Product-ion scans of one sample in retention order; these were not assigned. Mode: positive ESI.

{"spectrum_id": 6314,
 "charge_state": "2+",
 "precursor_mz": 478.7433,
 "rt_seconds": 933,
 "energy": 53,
 "peak_mz": [69.0700, 74.0601, 81.0449, 82.0526, 83.0605, 86.0964, 93.0447, 95.0605, 99.0553, 110.0713, 120.0657, 122.0712, 134.0718, 150.0660, 167.0925, 178.0611, 195.0886, 233.1491, 252.1090, 362.6711, 402.1484, 410.2078, 419.2148, 419.7145, 469.7383, 478.7439, 724.3356, 837.4146],
 "i": [87, 74, 109, 85, 151, 999, 152, 299, 67, 794, 104, 368, 64, 81, 150, 163, 255, 127, 97, 82, 69, 80, 561, 128, 416, 926, 273, 124]}

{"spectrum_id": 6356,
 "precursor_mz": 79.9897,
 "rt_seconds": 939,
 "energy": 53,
 "peak_mz": [50.3577, 50.6793, 51.3988, 53.0219, 53.0740, 55.3699, 56.8939, 61.1685, 62.8375, 66.8011, 68.8887, 70.4120],
 "i": [823, 758, 755, 999, 921, 745, 850, 950, 853, 980, 843, 864]}

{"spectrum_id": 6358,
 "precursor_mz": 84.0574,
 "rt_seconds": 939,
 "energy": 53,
 "peak_mz": [56.0498, 57.0143, 59.9176, 84.0556],
 "i": [999, 366, 361, 757]}

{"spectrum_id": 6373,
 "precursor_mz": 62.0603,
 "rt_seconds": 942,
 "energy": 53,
 "peak_mz": [53.0102, 55.5438, 58.8573, 62.0603],
 "i": [55, 58, 63, 999]}

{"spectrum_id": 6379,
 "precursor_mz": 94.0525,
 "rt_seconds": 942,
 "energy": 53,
 "peak_mz": [51.1515, 52.0186, 64.4361, 64.5088],
 "i": [367, 999, 432, 441]}

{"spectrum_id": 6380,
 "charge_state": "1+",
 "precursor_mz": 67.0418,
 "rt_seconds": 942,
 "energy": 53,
 "peak_mz": [63.1158, 64.3895],
 "i": [780, 999]}

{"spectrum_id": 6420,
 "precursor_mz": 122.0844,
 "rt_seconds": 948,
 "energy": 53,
 "peak_mz": [75.0757, 79.0541, 95.0485, 105.0698, 122.0844],
 "i": [999, 49, 21, 324, 177]}

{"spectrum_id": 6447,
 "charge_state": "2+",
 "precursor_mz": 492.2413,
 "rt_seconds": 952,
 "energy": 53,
 "peak_mz": [69.0700, 70.0653, 81.0448, 83.0602, 84.0809, 86.0964, 92.0028, 93.0447, 95.0606, 110.0714, 115.0545, 120.4843, 129.1022, 130.0656, 130.0866, 147.1135, 148.0870, 155.0824, 159.0918, 170.0604, 193.1087, 269.1074, 270.1082, 308.1156, 492.2424, 745.8090, 780.2800, 828.8755],
 "i": [34, 328, 79, 158, 269, 103, 110, 146, 115, 553, 39, 26, 49, 69, 68, 49, 57, 25, 34, 53, 62, 34, 55, 35, 999, 28, 28, 24]}

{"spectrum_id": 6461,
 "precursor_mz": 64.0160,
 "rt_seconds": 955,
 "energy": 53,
 "peak_mz": [50.9702, 52.6868, 60.5944, 64.0183],
 "i": [427, 448, 504, 999]}

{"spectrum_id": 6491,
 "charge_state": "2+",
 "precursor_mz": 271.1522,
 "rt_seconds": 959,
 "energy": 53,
 "peak_mz": [53.4839, 70.0652, 84.0811, 92.0029, 101.5970, 104.9793, 147.1136, 149.0225, 195.1107, 197.2742, 226.8756, 271.1531, 378.3602],
 "i": [46, 999, 183, 151, 54, 62, 58, 62, 56, 77, 64, 119, 65]}

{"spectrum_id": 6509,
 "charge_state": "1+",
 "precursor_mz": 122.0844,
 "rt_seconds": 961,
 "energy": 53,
 "peak_mz": [59.0680, 61.0646, 75.9520, 77.0913, 83.0603],
 "i": [381, 67, 22, 999, 35]}

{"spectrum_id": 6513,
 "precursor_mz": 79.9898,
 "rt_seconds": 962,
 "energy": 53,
 "peak_mz": [57.7182, 61.0010, 64.8290, 67.2915, 67.5077, 74.3596],
 "i": [685, 764, 754, 749, 780, 999]}

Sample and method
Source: Mus musculus
Mass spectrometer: Thermo Q Exactive Orbitrap
Study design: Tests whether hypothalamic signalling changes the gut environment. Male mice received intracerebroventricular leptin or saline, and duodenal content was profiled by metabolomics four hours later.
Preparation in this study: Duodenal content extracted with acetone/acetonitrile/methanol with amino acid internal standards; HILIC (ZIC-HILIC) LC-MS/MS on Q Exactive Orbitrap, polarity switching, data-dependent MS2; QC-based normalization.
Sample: treatment: vehicle (saline); material: duodenum intestinal content; time: 4 h after injection; sample source: Intestinal content
Study: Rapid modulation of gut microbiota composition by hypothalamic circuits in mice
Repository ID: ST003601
